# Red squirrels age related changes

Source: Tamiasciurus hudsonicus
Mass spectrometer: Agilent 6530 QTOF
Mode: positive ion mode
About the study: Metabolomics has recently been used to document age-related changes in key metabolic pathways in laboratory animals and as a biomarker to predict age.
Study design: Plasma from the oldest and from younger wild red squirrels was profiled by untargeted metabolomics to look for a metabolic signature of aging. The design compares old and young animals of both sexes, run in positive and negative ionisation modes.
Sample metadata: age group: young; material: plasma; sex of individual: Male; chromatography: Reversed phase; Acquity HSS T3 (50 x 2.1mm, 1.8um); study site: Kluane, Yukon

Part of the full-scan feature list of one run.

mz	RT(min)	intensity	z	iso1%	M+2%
199.169	21.79	1.4e4	1	15	-
184.985	21.79	9.2e3	-	-	-
111.117	21.79	7.6e3	-	-	-
304.244	21.79	5.3e3	-	-	-
287.221	21.79	5.0e3	1	24	-
186.981	21.79	3.9e3	-	-	-
577.407	21.80	2.1e4	1	37	-
723.518	21.80	1.0e4	-	-	-
304.247	21.80	4.2e3	-	-	-
145.954	21.80	4.1e3	-	-	-
168.099	21.80	3.2e3	2	25	-
331.226	21.81	4.8e3	-	-	-
305.238	21.81	3.5e3	-	-	-
772.547	21.81	3.2e3	-	-	-
402.238	21.82	7.6e3	-	-	-
410.326	21.82	7.4e3	-	-	-
595.392	21.82	5.6e3	1	39	-
307.227	21.82	5.4e3	-	-	-
303.232	21.82	4.9e3	-	-	-
293.214	21.82	3.8e3	-	-	-
428.373	21.83	2.1e4	1	29	11
343.221	21.83	1.8e4	1	23	-
474.262	21.83	1.6e4	-	-	-
239.132	21.83	1.1e4	-	-	-
299.257	21.83	1.1e4	1	24	-
263.236	21.83	9.2e3	-	-	-
439.310	21.83	9.2e3	-	-	-
597.403	21.83	9.1e3	-	-	-
327.152	21.83	8.9e3	1	29	-
528.307	21.83	7.8e3	1	46	23
285.137	21.83	7.0e3	-	-	-
298.134	21.83	6.7e3	-	-	-
564.307	21.83	6.3e3	-	-	-
475.279	21.83	5.8e3	-	-	-
296.132	21.83	5.0e3	-	-	-
938.707	21.83	4.8e3	1	57	-
452.281	21.83	4.7e3	-	-	-
615.374	21.83	4.1e3	-	-	-
506.324	21.84	1.4e4	1	34	10
598.267	21.84	5.5e3	-	-	-
